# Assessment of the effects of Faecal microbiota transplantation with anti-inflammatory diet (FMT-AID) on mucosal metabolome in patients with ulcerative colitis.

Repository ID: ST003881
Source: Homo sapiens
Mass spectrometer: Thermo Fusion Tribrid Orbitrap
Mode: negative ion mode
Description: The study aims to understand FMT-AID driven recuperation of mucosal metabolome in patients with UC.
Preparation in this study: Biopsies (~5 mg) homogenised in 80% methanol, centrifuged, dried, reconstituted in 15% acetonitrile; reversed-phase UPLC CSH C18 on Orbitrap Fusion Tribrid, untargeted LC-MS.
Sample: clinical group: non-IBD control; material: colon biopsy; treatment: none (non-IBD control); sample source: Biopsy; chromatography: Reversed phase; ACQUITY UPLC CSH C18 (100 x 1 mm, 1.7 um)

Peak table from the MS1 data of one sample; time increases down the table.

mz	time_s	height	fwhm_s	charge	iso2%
127.870	761	1.2e4	53	-	-
458.078	761	1.0e4	48	-	-
297.862	761	6.0e3	16	-	-
255.822	763	6.1e4	50	-	-
205.840	763	4.6e4	48	-	-
207.837	763	4.5e4	50	-	-
134.865	763	4.3e4	79	-	-
160.842	763	3.4e4	64	-	-
134.866	763	2.7e4	71	-	-
136.863	763	2.3e4	27	-	-
125.873	763	2.1e4	50	-	-
209.834	763	1.8e4	41	-	-
172.868	763	1.2e4	59	-	-
185.875	763	1.2e4	46	-	-
131.951	763	1.1e4	46	-	-
164.836	763	1.1e4	61	-	-
143.935	763	1.0e4	30	-	-
314.874	763	9.9e3	98	-	-
213.880	763	9.8e3	44	-	-
189.871	763	8.7e3	57	-	-
157.863	763	6.9e3	30	-	-
505.836	763	6.7e3	16	-	-
163.025	763	6.4e3	11	-	-
257.819	765	5.8e4	48	-	-
163.897	765	5.1e4	73	-	-
261.940	765	9.7e3	39	-	-
208.934	765	9.6e3	14	-	-
316.532	765	8.3e3	34	-	-
567.053	765	7.1e3	43	-	-
265.851	766	7.5e4	60	-	-
215.869	766	6.5e4	57	-	-
135.902	766	2.2e4	78	-	-
153.868	766	1.5e4	55	-	-
136.964	766	1.4e4	77	-	-
269.845	766	1.2e4	53	-	-
155.035	766	9.1e3	39	-	-
376.086	766	6.8e3	11	-	-
182.897	766	6.5e3	50	-	-
139.004	766	6.2e3	14	-	-
267.848	768	5.2e4	60	-	-
259.816	768	2.1e4	39	-	-
165.894	768	1.5e4	73	-	-
347.040	768	9.1e3	43	-	-
362.051	768	7.4e3	25	-	-
171.832	770	1.3e4	21	-	-
197.808	770	1.0e4	37	-	-
396.891	770	7.3e3	16	-	-
221.852	770	6.6e3	12	-	-
223.849	770	6.3e3	20	-	-
627.123	770	5.8e3	54	-	-
146.923	772	3.1e4	11	-	-
219.863	772	8.6e3	43	-	-
197.082	772	6.3e3	12	-	-
90.994	773	4.3e4	30	-	-
91.002	773	3.0e4	7	-	-
489.572	773	9.4e3	21	-	-
137.899	773	8.5e3	64	-	-
225.113	773	7.4e3	41	-	-
174.930	773	6.9e3	11	-	-
393.850	773	6.7e3	25	-	-
148.939	773	6.5e3	36	-	-
325.537	775	1.2e4	59	-	-
153.056	775	5.4e3	14	-	-
324.529	777	1.3e4	60	-	-
293.176	777	5.9e3	16	-	-
91.013	781	3.9e4	30	-	-
143.935	781	1.0e4	23	-	-
85.029	781	6.8e3	11	-	-
314.024	781	6.1e3	12	-	-
91.001	782	3.4e4	9	-	-
155.866	782	9.7e3	54	-	-
231.881	782	7.7e3	43	-	-
338.874	782	6.9e3	12	-	-
199.900	784	1.2e4	64	-	-
171.832	786	8.1e3	7	-	-
238.871	786	7.2e3	64	-	-
617.960	788	9.2e3	87	-	-
140.012	788	8.5e3	32	-	-
228.124	788	6.7e3	18	-	-
244.888	788	6.2e3	23	-	-
177.056	788	5.7e3	25	-	-
535.038	788	5.7e3	23	-	-
139.015	788	5.5e3	16	-	-
185.916	789	5.2e3	12	-	-
393.850	791	7.6e3	18	-	-
297.862	791	6.2e3	14	-	-
310.871	791	5.6e3	14	-	-
173.539	793	2.6e4	22	-	-
361.872	793	7.6e3	43	-	-
181.977	793	5.1e3	16	-	-
91.013	795	4.1e4	7	-	-
200.881	795	5.7e3	16	-	-
286.912	795	5.4e3	32	-	-
90.995	797	1.7e4	29	-	-
347.040	797	6.5e3	30	-	-
202.961	797	6.0e3	16	-	-
91.013	798	4.6e4	30	-	-
222.950	800	9.5e3	36	-	-
346.056	800	6.8e3	18	-	-
146.923	802	3.0e4	59	-	-
105.019	802	1.2e4	20	-	-
174.926	802	8.3e3	16	-	-
246.937	806	7.1e3	16	-	-
327.921	808	6.0e3	9	-	-
91.099	809	5.0e3	25	-	-
105.019	811	1.2e4	12	-	-
127.004	811	7.2e3	18	-	-
255.233	811	5.3e3	16	-	-
307.896	813	7.5e3	21	-	-
259.023	813	7.3e3	25	-	-
582.881	813	6.0e3	11	-	-
155.046	813	5.7e3	12	-	-
166.059	813	5.5e3	16	-	-
350.858	813	5.0e3	11	-	-
196.985	815	9.9e3	36	-	-
330.899	815	6.3e3	27	-	-
166.943	816	8.0e3	48	-	-
96.949	816	6.8e3	9	-	-
167.071	816	5.3e3	18	-	-
89.015	818	7.4e3	14	-	-
183.913	818	6.1e3	21	-	-
91.013	820	3.9e4	20	-	-
147.066	820	5.9e3	21	-	-
105.019	822	1.3e4	11	-	-
165.019	822	6.4e3	9	-	-
200.056	825	5.5e3	11	-	-
90.993	829	3.6e4	23	-	-
218.963	829	6.1e3	11	-	-
162.020	829	5.1e3	12	-	-
194.046	831	5.0e3	18	-	-
90.994	834	2.8e4	7	-	-
